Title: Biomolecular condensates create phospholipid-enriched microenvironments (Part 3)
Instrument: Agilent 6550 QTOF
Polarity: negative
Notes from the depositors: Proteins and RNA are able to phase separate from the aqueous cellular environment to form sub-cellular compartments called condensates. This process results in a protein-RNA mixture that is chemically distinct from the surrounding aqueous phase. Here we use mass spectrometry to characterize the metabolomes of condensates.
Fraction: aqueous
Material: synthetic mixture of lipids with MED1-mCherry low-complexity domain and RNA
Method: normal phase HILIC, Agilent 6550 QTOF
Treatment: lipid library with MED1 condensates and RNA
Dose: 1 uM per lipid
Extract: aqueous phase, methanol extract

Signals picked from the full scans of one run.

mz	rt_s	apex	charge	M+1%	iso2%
156.004	584	1.9e4	-	-	-
144.547	585	3.3e4	-	-	-
916.275	586	2.4e4	-	-	-
350.065	590	3.7e4	-	-	-
369.068	590	2.9e4	-	-	-
207.139	593	2.8e4	-	-	-
390.068	594	3.8e4	-	-	-
118.993	594	1.6e4	-	-	-
328.995	594	1.6e4	-	-	-
358.021	595	2.9e4	-	-	-
157.123	595	2.6e4	-	-	-
161.021	595	2.4e4	-	-	-
241.217	595	2.3e4	-	-	-
171.139	595	2.2e4	-	-	-
612.207	595	1.9e4	-	-	-
174.041	596	3.1e4	-	-	-
61.988	596	2.4e4	-	-	-
269.139	596	1.4e4	-	-	-
447.029	597	3.6e4	-	-	-
288.997	597	2.9e4	-	-	-
465.035	597	2.6e4	-	-	-
132.031	597	2.0e4	-	-	-
294.179	597	1.5e4	-	-	-
234.995	597	1.5e4	-	-	-
236.141	597	1.4e4	-	-	-
365.061	598	2.6e4	-	-	-
156.003	598	1.8e4	-	-	-
407.021	598	1.8e4	-	-	-
253.002	598	1.7e4	-	-	-
143.081	598	1.4e4	-	-	-
220.989	599	1.9e4	-	-	-
160.025	599	1.6e4	-	-	-
311.901	599	1.6e4	-	-	-
387.023	599	1.6e4	-	-	-
170.082	600	3.6e4	-	-	-
351.220	600	2.5e4	-	-	-
379.252	600	2.4e4	-	-	-
405.158	600	2.4e4	-	-	-
94.994	600	2.1e4	-	-	-
347.001	600	2.1e4	-	-	-
170.992	600	1.6e4	-	-	-
94.981	601	2.3e4	-	-	-
293.891	601	2.2e4	-	-	-
384.077	601	2.1e4	-	-	-
316.043	601	2.0e4	-	-	-
168.991	601	1.7e4	-	-	-
274.076	601	1.7e4	-	-	-
131.035	602	3.0e4	-	-	-
256.236	602	2.7e4	-	-	-
190.035	602	2.3e4	-	-	-
619.172	602	2.2e4	-	-	-
294.890	602	1.8e4	-	-	-
173.958	602	1.6e4	-	-	-
141.017	603	2.6e4	-	-	-
199.170	603	2.5e4	-	-	-
154.948	603	2.1e4	-	-	-
211.134	603	1.9e4	-	-	-
433.013	603	1.8e4	-	-	-
127.077	603	1.8e4	-	-	-
186.974	604	2.9e4	-	-	-
373.010	604	2.3e4	-	-	-
169.017	605	3.8e4	-	-	-
919.229	607	3.0e4	-	-	-
156.023	617	3.7e4	-	-	-
261.073	624	3.8e4	-	-	-
262.069	624	3.7e4	-	-	-
130.944	624	3.7e4	-	-	-
392.010	624	3.4e4	-	-	-
335.046	624	3.4e4	-	-	-
622.124	655	3.7e4	-	-	-
96.976	659	3.5e4	-	-	-
260.914	661	1.9e4	-	-	-
300.874	661	1.7e4	-	-	-
318.885	662	3.4e4	-	-	-
424.854	662	2.6e4	-	-	-
324.872	662	1.8e4	-	-	-
264.907	663	2.5e4	-	-	-
382.843	663	1.9e4	-	-	-
242.904	664	3.8e4	-	-	-
244.954	664	2.6e4	-	-	-
141.067	665	3.5e4	-	-	-
185.057	665	2.9e4	-	-	-
182.938	665	1.8e4	-	-	-
181.941	666	2.0e4	-	-	-
484.822	666	1.9e4	-	-	-
190.965	666	1.8e4	-	-	-
564.794	667	2.2e4	-	-	-
482.825	670	3.1e4	-	-	-
480.829	671	2.4e4	-	-	-
283.918	672	2.9e4	-	-	-
344.881	673	3.0e4	-	-	-
285.914	673	2.7e4	-	-	-
175.072	676	2.9e4	-	-	-
224.948	676	2.2e4	-	-	-
239.129	677	2.1e4	-	-	-
282.919	678	3.7e4	-	-	-
1034.991	678	2.3e4	-	-	-
234.158	678	1.9e4	-	-	-
156.997	683	3.3e4	-	-	-
162.984	683	2.5e4	-	-	-
185.082	683	2.4e4	-	-	-
144.990	684	2.7e4	-	-	-
85.008	684	2.3e4	-	-	-
561.032	684	2.3e4	-	-	-
141.017	686	3.3e4	-	-	-
417.064	686	2.6e4	-	-	-
323.186	686	2.2e4	-	-	-
61.988	688	2.5e4	-	-	-
222.952	690	2.4e4	-	-	-
919.228	694	3.4e4	-	-	-
123.043	701	2.4e4	-	-	-
392.010	708	2.6e4	-	-	-
203.946	709	3.8e4	-	-	-
200.950	709	3.2e4	-	-	-
130.944	709	2.8e4	-	-	-
242.986	710	3.5e4	-	-	-
289.478	714	2.4e4	-	-	-
185.082	715	2.4e4	-	-	-
352.052	716	2.4e4	-	-	-
169.017	717	2.5e4	-	-	-
174.952	730	2.8e4	-	-	-
370.062	733	2.4e4	-	-	-
185.082	737	2.5e4	-	-	-
185.082	745	2.5e4	-	-	-
96.976	752	2.8e4	-	-	-
370.062	761	2.5e4	-	-	-
207.139	778	2.5e4	-	-	-
185.082	780	2.7e4	-	-	-
261.073	799	2.9e4	-	-	-
207.139	813	2.7e4	-	-	-
185.082	816	2.6e4	-	-	-
352.052	817	3.1e4	-	-	-
370.062	829	2.7e4	-	-	-
207.139	829	2.7e4	-	-	-
207.139	844	2.6e4	-	-	-
185.082	849	2.7e4	-	-	-
340.000	861	3.8e4	-	-	-
333.039	865	3.8e4	-	-	-
352.052	866	2.6e4	-	-	-
207.139	870	2.7e4	-	-	-
607.132	872	2.6e4	-	-	-
261.073	899	2.6e4	-	-	-
185.082	899	2.6e4	-	-	-
185.082	914	2.7e4	-	-	-
96.960	914	2.6e4	-	-	-
138.987	933	2.7e4	-	-	-
261.073	939	2.7e4	-	-	-
185.082	940	3.0e4	-	-	-
487.050	941	2.9e4	-	-	-
154.949	950	2.7e4	-	-	-
316.044	954	3.6e4	-	-	-
207.139	955	2.5e4	-	-	-
288.950	965	3.8e4	-	-	-
607.132	971	3.1e4	-	-	-
185.082	971	2.6e4	-	-	-
484.879	991	2.8e4	-	-	-
272.937	1008	3.0e4	-	-	-
261.073	1018	2.8e4	-	-	-
123.043	1023	3.0e4	-	-	-
340.001	1034	2.4e4	-	-	-
364.929	1036	1.0e4	-	-	-
737.047	1036	9.9e3	-	-	-
405.159	1038	3.2e4	1	25	-
325.169	1039	1.5e4	-	-	-
311.175	1039	1.3e4	-	-	-
468.014	1039	9.9e3	-	-	-
331.997	1039	6.9e3	-	-	-
306.962	1039	6.4e3	-	-	-
127.076	1040	2.7e4	-	-	-
453.998	1040	2.0e4	-	-	-
130.945	1040	1.4e4	-	-	-
170.083	1041	1.7e4	-	-	-
418.031	1041	8.3e3	-	-	-
156.946	1041	7.3e3	-	-	-
326.030	1041	7.1e3	-	-	-
75.009	1041	5.8e3	-	-	-
209.154	1041	4.8e3	-	-	-
335.902	1041	4.8e3	-	-	-
116.928	1042	2.1e4	-	-	-
227.092	1042	1.1e4	-	-	-
226.990	1042	1.0e4	-	-	-
295.156	1042	8.9e3	-	-	-
231.175	1042	8.9e3	-	-	-
186.085	1042	8.3e3	-	-	-
279.196	1042	8.1e3	-	-	-
327.181	1042	6.9e3	-	-	-
295.183	1042	6.0e3	-	-	-
233.980	1042	5.6e3	-	-	-
211.097	1042	5.6e3	-	-	-
219.488	1042	5.4e3	-	-	-
224.949	1042	5.0e3	-	-	-
257.139	1043	1.0e4	-	-	-
277.145	1043	8.1e3	-	-	-
209.935	1043	6.3e3	-	-	-
234.979	1043	5.4e3	-	-	-
249.185	1043	5.3e3	-	-	-
164.986	1043	4.9e3	-	-	-
105.017	1043	4.6e3	-	-	-
165.020	1043	4.2e3	-	-	-
194.939	1043	3.6e3	-	-	-
467.140	1044	3.1e4	1	29	18
461.964	1044	2.6e4	1	25	-
210.932	1044	2.5e4	-	-	-
144.993	1044	1.5e4	-	-	-
339.182	1044	7.9e3	-	-	-
130.994	1044	7.9e3	-	-	-
283.154	1044	7.5e3	-	-	-
129.019	1044	7.5e3	-	-	-
379.251	1044	6.1e3	-	-	-
236.106	1044	5.4e3	-	-	-
292.892	1045	3.5e4	-	-	-
286.912	1045	2.0e4	-	-	-
481.155	1045	1.1e4	-	-	-
258.993	1045	6.0e3	-	-	-
139.996	1045	5.3e3	-	-	-
227.165	1045	4.2e3	-	-	-
408.992	1045	3.9e3	-	-	-
211.973	1045	3.8e3	-	-	-
287.911	1045	3.6e3	-	-	-
283.264	1046	3.1e4	1	22	-
497.151	1046	2.9e4	1	31	-
310.902	1046	2.7e4	-	-	-
115.921	1046	1.8e4	-	-	-
168.989	1046	1.4e4	-	-	-
561.113	1046	1.3e4	1	32	-
73.029	1046	1.3e4	-	-	-
288.910	1046	9.9e3	-	-	-
100.934	1046	8.4e3	-	-	-
143.072	1046	7.6e3	-	-	-
351.220	1046	6.5e3	-	-	-
255.123	1046	5.5e3	-	-	-
194.090	1046	5.5e3	-	-	-
302.929	1046	5.0e3	-	-	-
277.969	1046	4.6e3	-	-	-
175.955	1046	4.2e3	-	-	-
235.953	1047	2.3e4	-	-	-
359.046	1047	2.0e4	1	28	-
286.951	1047	1.2e4	-	-	-
118.993	1047	9.0e3	-	-	-
293.891	1047	7.5e3	-	-	-
294.890	1047	6.9e3	-	-	-
312.900	1047	6.1e3	-	-	-
352.857	1047	5.1e3	-	-	-
250.148	1047	4.8e3	-	-	-
575.128	1047	4.1e3	-	-	-
272.992	1047	4.1e3	-	-	-
430.835	1047	3.8e3	-	-	-
276.969	1048	3.2e4	-	-	-
370.868	1048	1.4e4	-	-	-
156.029	1048	1.0e4	-	-	-
132.924	1048	8.1e3	-	-	-
368.964	1048	7.8e3	-	-	-
247.941	1048	7.7e3	-	-	-
278.184	1048	7.0e3	-	-	-
182.988	1048	6.7e3	-	-	-
545.117	1048	6.4e3	-	-	-
261.010	1048	5.0e3	-	-	-
376.986	1048	4.5e3	-	-	-
364.890	1048	4.5e3	-	-	-
340.926	1048	4.5e3	-	-	-
324.921	1048	4.4e3	-	-	-
367.175	1048	3.5e3	-	-	-
354.946	1049	1.1e4	-	-	-
72.993	1049	7.1e3	-	-	-
437.023	1049	6.6e3	-	-	-
315.929	1049	6.3e3	-	-	-
327.947	1049	6.1e3	-	-	-
300.928	1049	4.6e3	-	-	-
365.237	1049	3.9e3	-	-	-
313.931	1050	2.5e4	-	-	-
543.967	1050	1.2e4	-	-	-
256.236	1050	8.0e3	-	-	-
249.973	1050	6.8e3	-	-	-
294.981	1050	5.6e3	-	-	-
373.062	1050	5.6e3	-	-	-
426.000	1050	5.5e3	-	-	-
306.909	1050	4.8e3	-	-	-
235.134	1050	4.4e3	-	-	-
391.908	1052	6.9e3	-	-	-
415.108	1052	6.8e3	-	-	-
297.170	1052	5.9e3	-	-	-
337.235	1052	4.6e3	-	-	-
159.066	1053	6.1e3	-	-	-
183.004	1053	5.1e3	-	-	-
253.108	1053	4.6e3	-	-	-
281.138	1053	4.0e3	-	-	-
625.971	1054	6.0e3	-	-	-
208.142	1054	4.6e3	-	-	-
295.181	1054	4.2e3	-	-	-
110.994	1055	1.6e4	-	-	-
131.072	1055	4.7e3	-	-	-
346.035	1056	5.9e3	-	-	-
137.027	1057	7.8e3	-	-	-
96.977	1058	2.8e4	-	-	-
182.983	1058	6.5e3	-	-	-
513.067	1060	5.4e3	-	-	-
120.960	1062	7.7e3	-	-	-
197.081	1063	6.8e3	-	-	-
375.178	1063	5.3e3	-	-	-
277.145	1065	5.8e3	-	-	-
267.086	1067	1.2e4	-	-	-
405.186	1067	6.7e3	-	-	-
208.142	1068	6.0e3	-	-	-
113.993	1070	1.0e4	-	-	-
265.180	1072	7.7e3	-	-	-
337.235	1073	5.3e3	-	-	-
375.178	1075	6.2e3	-	-	-
183.033	1076	7.0e3	-	-	-
521.035	1080	2.3e4	-	-	-
195.025	1080	1.5e4	-	-	-
168.989	1080	1.2e4	-	-	-
120.961	1080	6.9e3	-	-	-
655.420	1081	1.0e4	-	-	-
307.027	1081	8.6e3	-	-	-
422.994	1082	1.2e4	-	-	-
190.999	1082	9.5e3	-	-	-
551.031	1083	1.7e4	-	-	-
258.989	1083	9.8e3	-	-	-
427.017	1083	8.0e3	-	-	-
340.993	1084	1.8e4	-	-	-
336.964	1084	1.5e4	-	-	-
277.028	1084	9.6e3	-	-	-
440.034	1084	7.7e3	-	-	-
279.195	1084	6.5e3	-	-	-
253.144	1085	2.1e4	-	-	-
603.037	1085	1.0e4	-	-	-
225.024	1085	8.1e3	-	-	-
127.001	1086	3.0e4	-	-	-
391.173	1086	1.8e4	-	-	-
263.012	1086	1.7e4	-	-	-
194.989	1087	1.4e4	-	-	-
240.132	1087	1.1e4	-	-	-
418.912	1087	8.9e3	-	-	-
219.103	1087	8.2e3	-	-	-
513.068	1087	7.6e3	-	-	-
395.243	1088	7.5e3	-	-	-
119.035	1089	1.7e4	-	-	-
183.064	1089	1.0e4	-	-	-
504.997	1089	9.2e3	-	-	-
375.178	1089	6.4e3	-	-	-
181.009	1090	2.3e4	-	-	-
336.050	1090	2.0e4	-	-	-
265.109	1090	1.3e4	-	-	-
470.032	1090	8.2e3	-	-	-
227.040	1090	6.6e3	-	-	-
236.141	1091	1.7e4	-	-	-
83.011	1091	9.0e3	-	-	-
195.139	1091	8.6e3	-	-	-
390.036	1094	1.7e4	-	-	-
249.149	1094	1.3e4	-	-	-
418.967	1094	8.7e3	-	-	-
252.133	1095	7.8e3	-	-	-
358.946	1096	2.0e4	-	-	-
44.997	1097	2.1e4	-	-	-
268.978	1097	9.7e3	-	-	-
143.108	1097	9.3e3	-	-	-
440.948	1098	1.3e4	-	-	-
213.038	1099	1.9e4	-	-	-
431.065	1099	1.3e4	-	-	-
315.066	1100	9.2e3	-	-	-
522.951	1100	8.7e3	-	-	-
375.178	1101	6.7e3	-	-	-
254.961	1102	3.7e4	-	-	-
251.129	1102	3.4e4	-	-	-
143.071	1103	6.0e3	-	-	-
294.980	1103	5.8e3	-	-	-
168.989	1104	1.3e4	-	-	-
349.063	1108	3.0e4	-	-	-
183.033	1108	7.8e3	-	-	-
137.027	1110	7.6e3	-	-	-
225.143	1111	1.3e4	-	-	-
194.090	1111	7.3e3	-	-	-
90.986	1112	1.6e4	-	-	-
211.134	1113	1.9e4	-	-	-
208.142	1113	6.1e3	-	-	-
181.087	1114	7.1e3	-	-	-
250.148	1116	5.5e3	-	-	-
199.170	1118	1.3e4	-	-	-
367.212	1120	1.3e4	-	-	-
171.139	1120	9.1e3	-	-	-
249.972	1120	6.0e3	-	-	-
130.995	1121	7.9e3	-	-	-
280.959	1121	5.7e3	-	-	-
373.062	1122	5.4e3	-	-	-
429.123	1122	4.9e3	-	-	-
227.202	1123	1.5e4	-	-	-
129.056	1123	1.5e4	-	-	-
265.144	1123	1.5e4	-	-	-
391.908	1123	6.7e3	-	-	-
327.946	1123	6.3e3	-	-	-
337.235	1123	4.7e3	-	-	-
136.992	1124	1.8e4	-	-	-
171.102	1124	8.9e3	-	-	-
157.088	1124	5.9e3	-	-	-
255.963	1124	5.3e3	-	-	-
162.983	1125	1.5e4	-	-	-
197.155	1125	1.0e4	-	-	-
368.963	1125	9.4e3	-	-	-
294.980	1125	7.0e3	-	-	-
227.040	1125	6.6e3	-	-	-
